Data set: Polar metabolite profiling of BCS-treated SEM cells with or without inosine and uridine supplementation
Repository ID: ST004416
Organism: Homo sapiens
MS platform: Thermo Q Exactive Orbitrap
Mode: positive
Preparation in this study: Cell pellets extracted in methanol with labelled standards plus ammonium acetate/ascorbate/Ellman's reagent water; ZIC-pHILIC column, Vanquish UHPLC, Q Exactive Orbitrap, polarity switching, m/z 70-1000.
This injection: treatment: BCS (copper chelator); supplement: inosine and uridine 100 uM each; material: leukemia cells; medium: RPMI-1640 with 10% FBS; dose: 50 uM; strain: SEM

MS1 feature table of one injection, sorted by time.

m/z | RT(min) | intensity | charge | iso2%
361.327 | 0.11 | 5.9e4 | - | -
322.318 | 0.13 | 6.3e4 | - | -
341.360 | 0.15 | 6.9e4 | - | -
167.034 | 0.15 | 5.9e4 | - | -
188.176 | 0.15 | 5.7e4 | - | -
153.139 | 0.15 | 5.3e4 | - | -
223.112 | 0.17 | 6.5e4 | - | -
169.086 | 0.19 | 8.6e4 | - | -
588.423 | 0.19 | 8.0e4 | - | -
241.154 | 0.19 | 7.5e4 | - | -
239.106 | 0.19 | 7.4e4 | - | -
141.091 | 0.19 | 6.5e4 | - | -
252.101 | 0.21 | 9.8e4 | - | -
168.138 | 0.21 | 6.7e4 | - | -
136.076 | 0.21 | 5.2e4 | - | -
312.182 | 0.23 | 1.2e5 | - | -
336.105 | 0.23 | 1.2e5 | - | -
421.129 | 0.23 | 9.7e4 | - | -
254.108 | 0.25 | 4.4e5 | - | -
167.154 | 0.25 | 1.5e5 | - | -
535.176 | 0.25 | 1.5e5 | - | -
255.100 | 0.25 | 1.1e5 | - | -
686.437 | 0.25 | 7.1e4 | - | -
151.148 | 0.25 | 5.5e4 | - | -
319.078 | 0.27 | 1.2e5 | - | -
752.404 | 0.27 | 1.0e5 | - | -
223.217 | 0.27 | 7.7e4 | - | -
682.421 | 0.27 | 7.7e4 | - | -
287.090 | 0.27 | 7.3e4 | - | -
648.404 | 0.27 | 5.4e4 | - | -
322.910 | 0.29 | 6.0e4 | - | -
283.078 | 0.31 | 7.4e5 | - | -
195.186 | 0.31 | 1.1e5 | - | -
648.517 | 0.31 | 7.9e4 | - | -
271.115 | 0.33 | 1.1e5 | - | -
680.433 | 0.33 | 7.6e4 | - | -
296.258 | 0.33 | 5.6e4 | - | -
165.018 | 0.33 | 4.9e4 | - | -
537.536 | 0.35 | 5.6e4 | - | -
469.328 | 0.35 | 5.4e4 | - | -
489.361 | 0.35 | 4.8e4 | - | -
267.083 | 0.37 | 4.2e5 | - | -
155.045 | 0.37 | 6.5e4 | - | -
516.426 | 0.37 | 6.1e4 | - | -
651.470 | 0.37 | 5.9e4 | - | -
75.608 | 0.37 | 5.2e4 | - | -
172.116 | 0.37 | 4.7e4 | - | -
72.050 | 0.39 | 4.0e5 | - | -
156.081 | 0.39 | 1.9e5 | - | -
244.154 | 0.39 | 7.8e4 | - | -
844.434 | 0.39 | 6.2e4 | - | -
90.091 | 0.39 | 5.5e4 | - | -
100.076 | 0.39 | 5.4e4 | - | -
105.033 | 0.39 | 4.7e4 | - | -
271.106 | 0.41 | 2.3e5 | - | -
359.371 | 0.41 | 1.3e5 | - | -
367.132 | 0.41 | 8.6e4 | - | -
72.162 | 0.41 | 8.3e4 | - | -
93.021 | 0.41 | 7.2e4 | - | -
194.162 | 0.41 | 6.5e4 | - | -
306.300 | 0.41 | 5.2e4 | - | -
275.277 | 0.43 | 1.5e5 | - | -
184.112 | 0.43 | 1.1e5 | - | -
396.915 | 0.43 | 5.6e4 | - | -
126.055 | 0.43 | 5.5e4 | - | -
246.242 | 0.45 | 3.4e5 | 1 | -
330.336 | 0.45 | 2.2e5 | - | -
475.414 | 0.45 | 8.5e4 | - | -
428.384 | 0.45 | 6.0e4 | - | -
358.367 | 0.47 | 4.6e5 | - | -
218.211 | 0.47 | 2.4e5 | - | -
154.050 | 0.47 | 6.8e4 | - | -
648.506 | 0.47 | 5.6e4 | - | -
114.055 | 0.47 | 5.4e4 | - | -
274.274 | 0.49 | 8.7e5 | - | -
128.034 | 0.49 | 6.1e4 | - | -
260.185 | 0.49 | 5.5e4 | - | -
438.220 | 0.49 | 5.2e4 | - | -
326.253 | 0.49 | 5.1e4 | - | -
223.096 | 0.49 | 4.9e4 | - | -
222.112 | 0.49 | 4.4e4 | - | -
145.076 | 0.51 | 2.1e5 | - | -
299.073 | 0.51 | 1.0e5 | - | -
550.510 | 0.51 | 8.5e4 | - | -
272.185 | 0.51 | 5.9e4 | - | -
331.339 | 0.51 | 5.7e4 | - | -
295.153 | 0.51 | 5.3e4 | - | -
127.050 | 0.51 | 4.8e4 | - | -
121.101 | 0.51 | 4.7e4 | - | -
249.185 | 0.51 | 4.3e4 | - | -
85.076 | 0.53 | 2.9e5 | - | -
191.164 | 0.53 | 5.8e4 | - | -
81.070 | 0.53 | 5.6e4 | - | -
177.127 | 0.53 | 4.9e4 | - | -
565.566 | 0.55 | 7.4e4 | - | -
200.201 | 0.57 | 4.6e4 | - | -
437.373 | 0.61 | 6.1e4 | - | -
343.187 | 0.61 | 4.8e4 | - | -
85.076 | 0.63 | 3.4e5 | - | -
261.120 | 0.63 | 8.6e4 | - | -
